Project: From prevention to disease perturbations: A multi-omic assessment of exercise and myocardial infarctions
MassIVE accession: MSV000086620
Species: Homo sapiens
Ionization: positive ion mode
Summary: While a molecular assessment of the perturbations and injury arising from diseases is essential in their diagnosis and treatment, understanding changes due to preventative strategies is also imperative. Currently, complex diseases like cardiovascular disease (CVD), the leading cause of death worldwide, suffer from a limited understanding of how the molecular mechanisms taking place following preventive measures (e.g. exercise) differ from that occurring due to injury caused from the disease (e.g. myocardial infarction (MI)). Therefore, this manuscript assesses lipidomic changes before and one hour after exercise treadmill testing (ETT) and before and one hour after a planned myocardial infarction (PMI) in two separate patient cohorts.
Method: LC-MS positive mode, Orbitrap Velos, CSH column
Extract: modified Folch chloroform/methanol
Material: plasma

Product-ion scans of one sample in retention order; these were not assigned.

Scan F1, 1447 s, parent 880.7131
183.989:100,185.095:2,592.505:4,696.509:11,697.594:7,820.562:8,821.599:7,861.722:4,862.690:6

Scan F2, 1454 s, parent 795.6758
184.074:42,252.270:15,253.273:4,264.269:100,265.272:31,282.280:15,283.283:4,368.390:3,616.641:4,617.644:3

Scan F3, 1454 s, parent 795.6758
282.995:3,368.694:6,602.865:6,603.901:3,613.255:3,614.865:100,615.604:53,616.480:24,617.534:11,632.714:35,633.581:19,736.612:9

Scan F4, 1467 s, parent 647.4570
147.117:1,189.164:1,291.115:1,347.178:5,348.181:1,385.230:2,403.241:2,441.293:15,442.296:4,479.272:1,591.397:4,592.401:1,647.459:100

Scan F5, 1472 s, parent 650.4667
330.662:2,349.789:6,387.741:10,441.756:35,443.345:100,444.308:6,481.372:2,536.561:2,537.509:3,592.781:16,593.550:59,594.483:6,632.775:4

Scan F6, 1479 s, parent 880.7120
184.059:100,523.467:5,571.503:4,579.560:3,594.600:6,597.522:39,598.502:17,599.542:12,600.511:4,615.610:3,697.773:3,767.746:3,820.671:21,821.705:10,861.847:11,862.822:11,863.713:5,880.706:88

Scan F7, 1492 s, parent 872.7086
184.048:100,309.306:2,504.432:3,590.463:3,608.527:5,616.517:3,726.805:2,747.664:6,748.756:3,812.416:4,813.668:5,814.657:5,825.670:6,826.731:3,836.573:2,853.763:4,854.772:9,855.699:6

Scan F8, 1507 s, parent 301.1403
105.112:8,163.157:6,171.088:18,173.100:6,177.212:18,179.184:7,189.154:7,199.116:14,217.168:24,231.094:8,238.244:13,240.275:32,241.149:46,241.951:9,245.212:44,257.066:19,265.199:32,283.008:100

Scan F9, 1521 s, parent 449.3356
86.102:22,141.151:100,149.042:13,273.121:21,288.269:6,289.131:42,290.118:90,291.108:75,291.967:6,308.352:33,309.248:26,335.119:7,389.218:19,391.343:6,392.418:7,393.248:13,430.473:6,431.453:45

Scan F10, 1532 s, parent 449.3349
85.052:42,100.133:12,141.085:98,142.163:87,143.191:18,149.093:17,289.204:45,290.120:91,291.239:100,292.817:7,307.186:9,308.212:45,309.251:32,311.184:7,389.208:8,391.075:11,393.185:20,431.363:33

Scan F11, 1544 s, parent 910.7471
597.623:2,599.630:45,601.561:100,611.518:5,613.511:5,875.771:11,893.759:75

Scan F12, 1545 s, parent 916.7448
315.229:24,317.234:10,337.306:7,571.511:26,595.539:20,597.535:66,601.562:11,603.562:37,615.572:6,617.557:83,619.562:33,621.529:29,623.553:14,633.495:13,635.531:11,643.557:6,881.767:6,899.765:100

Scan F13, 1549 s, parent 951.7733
105.852:18,184.074:20,195.171:11,310.284:11,344.227:13,351.291:13,368.048:12,595.457:10,599.487:17,621.474:13,669.545:33,670.471:16,671.482:15,694.506:16,893.724:100,910.633:15,918.721:46,919.728:20

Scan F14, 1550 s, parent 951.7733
620.439:23,621.486:37,622.460:43,623.487:20,667.776:20,668.584:27,669.520:91,670.523:73,671.561:80,672.512:38,769.728:37,866.832:37,891.797:25,893.737:100,918.833:30,932.796:52,933.866:62,934.851:20

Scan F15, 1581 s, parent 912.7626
609.485:100,631.469:54,643.474:61,911.201:58

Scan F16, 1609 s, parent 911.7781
910.661:100,910.944:1,911.030:1,911.196:1,911.259:1,911.361:1,911.659:75,912.043:1,912.275:1

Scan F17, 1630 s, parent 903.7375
599.531:4,600.570:2,601.548:8,602.538:4,603.532:5,604.523:4,605.529:3,621.550:57,622.452:3,623.504:68,624.327:3,625.491:10,885.725:14,886.723:2,903.746:100

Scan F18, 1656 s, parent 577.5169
135.114:15,137.096:11,149.138:12,151.154:9,163.146:9,239.215:55,247.244:25,263.247:16,264.298:16,265.240:100,313.304:27,314.303:9,319.256:17,320.264:24,321.267:19,502.497:9,503.513:13,577.523:86

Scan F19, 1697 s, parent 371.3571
215.252:30,216.227:47,229.282:23,230.264:36,233.286:21,234.262:38,243.299:51,244.243:100,248.312:24,257.279:27,258.281:63,259.288:34,260.265:75,273.325:23,274.273:57,286.280:20,288.256:62,314.303:27

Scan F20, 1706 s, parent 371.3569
135.130:33,147.171:35,149.140:27,161.173:36,162.146:30,190.194:27,204.208:35,215.207:28,216.182:45,230.209:33,234.214:31,243.233:47,244.242:100,258.254:58,259.261:30,260.263:64,274.264:50,288.272:64

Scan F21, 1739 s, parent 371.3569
216.251:45,218.260:20,220.280:26,229.273:21,230.261:37,243.298:49,244.259:100,248.264:26,257.319:29,258.279:65,259.313:34,260.269:69,273.298:22,274.249:59,286.276:19,287.291:20,288.256:64,314.283:28

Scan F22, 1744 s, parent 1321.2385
447.508:16,1038.714:12,1095.729:18,1189.092:17,1237.201:19,1261.070:41,1266.140:11,1266.976:16,1268.061:19,1271.216:14,1273.378:23,1274.198:15,1279.121:15,1285.017:37,1286.035:12,1286.982:46,1302.585:100,1303.729:80

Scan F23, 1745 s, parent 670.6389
301.360:35,303.231:92,312.370:10,316.078:9,369.332:44,370.343:100,371.424:64,425.380:16,557.599:9,610.354:19,612.453:13,625.664:13,628.506:11,634.851:16,635.479:12,642.544:15,652.492:55,653.471:72

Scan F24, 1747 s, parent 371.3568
135.146:36,147.138:31,161.188:40,162.155:34,175.176:30,189.162:33,190.165:34,204.191:37,216.167:42,230.196:39,234.228:40,243.211:52,244.217:100,258.224:66,259.236:34,260.260:69,274.255:56,288.270:59

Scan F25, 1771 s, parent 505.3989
253.018:13,281.045:8,319.108:13,321.109:18,326.908:8,387.463:7,393.428:13,411.338:9,445.046:39,445.914:8,447.185:36,463.285:7,469.212:31,470.969:14,486.527:13,487.442:48,488.375:26,497.044:100

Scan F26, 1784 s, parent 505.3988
252.985:10,268.994:7,329.276:10,371.102:12,387.065:9,387.919:6,419.944:10,421.100:7,445.217:33,447.097:35,447.956:7,459.670:6,464.999:8,469.258:7,487.186:89,488.266:17,496.874:100,497.745:6

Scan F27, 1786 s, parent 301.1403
129.134:11,153.146:13,168.128:9,171.050:18,173.160:5,212.240:6,219.173:18,227.170:22,240.215:22,242.801:43,245.190:100,257.180:19,282.299:11,283.198:29,284.075:14

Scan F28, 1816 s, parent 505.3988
253.090:11,387.249:25,389.192:17,392.865:12,420.023:15,420.934:18,431.517:10,445.020:42,446.146:15,447.105:39,448.084:15,448.870:10,458.983:13,463.166:9,469.295:13,487.321:84,488.253:15,497.094:100

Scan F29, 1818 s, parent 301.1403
153.184:5,155.127:3,160.165:4,165.067:4,166.200:4,168.019:6,170.814:9,181.160:2,214.171:3,240.095:9,245.082:100,250.992:6,256.950:5,259.180:14,278.279:5,282.243:8,283.185:13,284.267:9

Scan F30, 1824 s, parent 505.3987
253.008:17,329.284:12,386.775:18,388.382:12,393.183:12,417.254:10,419.946:15,420.943:14,429.146:12,434.970:10,444.964:38,445.955:12,447.080:78,447.972:24,469.154:11,487.210:98,488.147:33,497.024:100

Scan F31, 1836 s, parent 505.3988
221.107:6,253.133:9,328.997:16,375.195:6,384.655:5,387.035:8,399.846:6,401.273:5,411.180:5,445.174:22,446.045:6,447.181:36,447.994:6,469.273:12,486.929:21,487.569:32,488.353:16,496.987:100

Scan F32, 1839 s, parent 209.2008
100.127:4,139.102:22,149.000:100,153.149:4,167.023:52,182.163:24,191.005:87

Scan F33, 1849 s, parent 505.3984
175.202:6,253.038:5,355.048:8,373.362:5,387.333:5,415.187:8,421.023:8,437.117:8,445.236:20,447.122:29,447.897:7,458.758:6,463.291:7,469.443:15,470.360:6,487.398:50,488.379:10,496.968:100

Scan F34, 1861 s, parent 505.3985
253.069:16,318.042:12,329.308:22,387.321:13,389.042:11,420.094:18,429.382:26,437.036:11,445.264:21,447.193:48,448.230:21,461.665:13,469.430:21,476.899:14,486.663:13,487.465:65,488.379:40,497.152:100

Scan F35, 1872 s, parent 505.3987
253.006:21,267.031:12,329.224:29,389.129:14,411.144:22,419.939:14,422.963:13,444.063:19,445.129:48,446.019:17,447.089:63,460.535:15,470.236:13,486.763:26,487.425:100,488.283:51,496.916:90,497.569:46

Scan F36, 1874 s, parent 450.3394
85.115:27,142.156:31,290.190:18,291.186:17,294.048:14,307.016:17,309.149:17,364.929:42,389.890:48,391.198:71,392.037:42,392.908:18,393.912:22,408.018:14,431.346:16,432.200:100,433.243:47,438.118:17

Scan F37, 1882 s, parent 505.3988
252.981:22,350.150:13,371.169:14,385.338:16,386.908:29,393.177:17,420.017:15,420.850:29,445.164:44,446.152:32,447.174:95,450.331:14,461.442:18,487.560:67,488.550:17,493.977:18,496.902:100,497.600:18

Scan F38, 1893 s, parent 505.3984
253.021:45,283.042:21,379.146:16,387.189:23,392.999:24,420.009:16,429.301:17,444.737:25,445.379:65,446.068:22,447.137:83,461.022:16,463.226:19,486.700:34,487.550:100,488.456:39,496.869:99,497.523:77

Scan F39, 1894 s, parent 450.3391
233.982:49,252.996:45,290.047:100,294.001:71,308.057:92,319.986:51,332.109:50,398.177:44,432.147:62

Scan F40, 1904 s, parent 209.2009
100.131:6,139.103:21,149.002:100,166.202:3,167.055:45,182.160:22,189.894:3,191.039:74

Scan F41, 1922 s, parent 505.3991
174.204:21,253.037:18,365.359:12,387.255:23,393.210:13,403.873:13,417.430:14,436.996:14,444.972:23,446.987:41,447.999:27,463.040:15,469.303:19,486.752:25,487.442:69,488.441:32,496.919:100,497.605:22

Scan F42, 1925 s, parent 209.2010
139.067:19,148.993:100,166.973:50,182.155:19,189.929:2,191.002:73

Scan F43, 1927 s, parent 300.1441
86.076:22,135.165:12,136.111:19,154.081:28,199.067:33,225.105:13,228.139:51,239.139:8,240.049:68,240.845:21,241.878:48,255.246:42,265.195:16,282.054:100,283.318:25

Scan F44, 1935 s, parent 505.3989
237.103:10,253.075:10,329.358:12,386.832:10,387.991:13,393.270:11,420.085:18,420.886:10,445.239:41,446.178:38,447.155:48,447.981:24,469.210:16,486.590:17,487.478:100,488.683:16,496.841:97,497.498:29

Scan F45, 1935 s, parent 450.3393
117.155:44,121.934:41,183.146:41,233.987:55,251.993:47,290.050:100,330.324:43,337.233:71,432.147:57

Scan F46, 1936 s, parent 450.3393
289.244:15,290.242:16,291.243:43,292.270:46,310.248:26,334.017:20,357.186:18,362.340:15,365.033:58,390.313:60,391.276:51,391.924:53,392.818:36,394.113:23,407.989:24,414.233:25,432.316:100,433.343:66

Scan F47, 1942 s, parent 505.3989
226.919:8,252.968:14,329.281:12,349.073:12,370.839:8,387.044:15,419.706:10,429.220:15,441.989:9,445.247:30,446.017:14,446.924:27,459.534:9,469.198:13,487.285:45,488.246:12,495.680:8,497.028:100

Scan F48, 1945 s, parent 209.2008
139.133:22,148.999:100,153.182:3,167.047:46,190.159:5,191.051:73

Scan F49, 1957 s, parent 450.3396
142.092:23,143.169:28,291.159:18,292.153:20,309.282:27,310.327:20,334.081:15,337.136:17,364.990:28,374.841:27,386.459:15,389.750:15,391.371:54,392.146:22,392.936:24,394.179:24,432.275:100,433.326:58

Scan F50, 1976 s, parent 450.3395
124.010:25,144.040:29,158.920:28,166.080:25,199.853:24,200.992:24,250.281:25,251.989:32,290.048:100,329.123:28,337.235:48,375.764:25,388.107:25,432.150:35

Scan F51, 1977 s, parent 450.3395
290.161:36,291.239:43,292.156:54,334.011:18,365.044:50,376.893:25,386.713:18,389.852:47,391.164:100,391.951:42,392.964:21,394.145:26,406.011:21,414.491:34,415.456:24,431.387:17,432.490:87,433.399:87

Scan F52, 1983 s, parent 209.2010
100.122:5,139.067:22,149.008:100,153.140:3,167.045:47,182.209:21,190.975:77

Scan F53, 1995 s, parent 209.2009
139.106:18,149.037:100,153.184:3,167.062:44,182.181:20,189.990:3,191.072:73

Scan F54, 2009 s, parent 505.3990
175.080:10,252.900:9,329.213:21,347.152:9,384.814:8,386.939:9,389.065:8,420.849:8,428.731:10,431.193:8,444.017:9,445.128:35,445.797:9,447.211:85,463.060:10,487.384:74,488.280:23,496.761:100

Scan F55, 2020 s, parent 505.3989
227.140:7,329.299:7,385.695:6,386.898:8,389.172:9,410.706:7,420.205:17,421.024:9,445.224:27,445.947:6,447.119:10,448.147:7,469.078:18,470.345:11,486.565:12,487.428:55,488.528:30,497.074:100

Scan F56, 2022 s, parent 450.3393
142.060:29,290.184:17,291.203:43,292.164:29,301.216:14,309.962:16,334.113:16,337.249:15,350.255:13,364.990:34,374.989:32,390.108:52,391.156:85,392.075:36,393.050:19,412.071:12,432.398:100,433.339:26

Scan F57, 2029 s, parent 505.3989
174.196:10,253.048:11,329.262:16,341.343:12,363.084:11,377.328:10,388.662:15,419.871:24,420.836:29,445.051:47,446.303:26,447.142:58,461.145:11,486.551:12,487.495:88,488.410:50,496.854:100,497.496:43

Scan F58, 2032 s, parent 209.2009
139.097:24,149.006:100,152.154:2,153.176:4,167.018:52,182.178:24,191.011:80

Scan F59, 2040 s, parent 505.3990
253.000:8,329.246:9,330.279:8,386.861:11,388.881:7,417.378:8,428.790:9,431.205:9,445.159:20,445.979:12,447.159:42,448.093:16,463.136:7,464.034:9,469.172:10,487.329:57,488.305:26,496.891:100

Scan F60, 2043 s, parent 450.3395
141.133:65,291.160:85,292.224:39,309.227:30,334.075:31,334.972:44,338.229:22,340.397:28,365.031:41,375.149:33,390.338:61,391.279:53,392.042:29,394.130:40,414.120:53,432.116:100,433.267:47,441.855:22
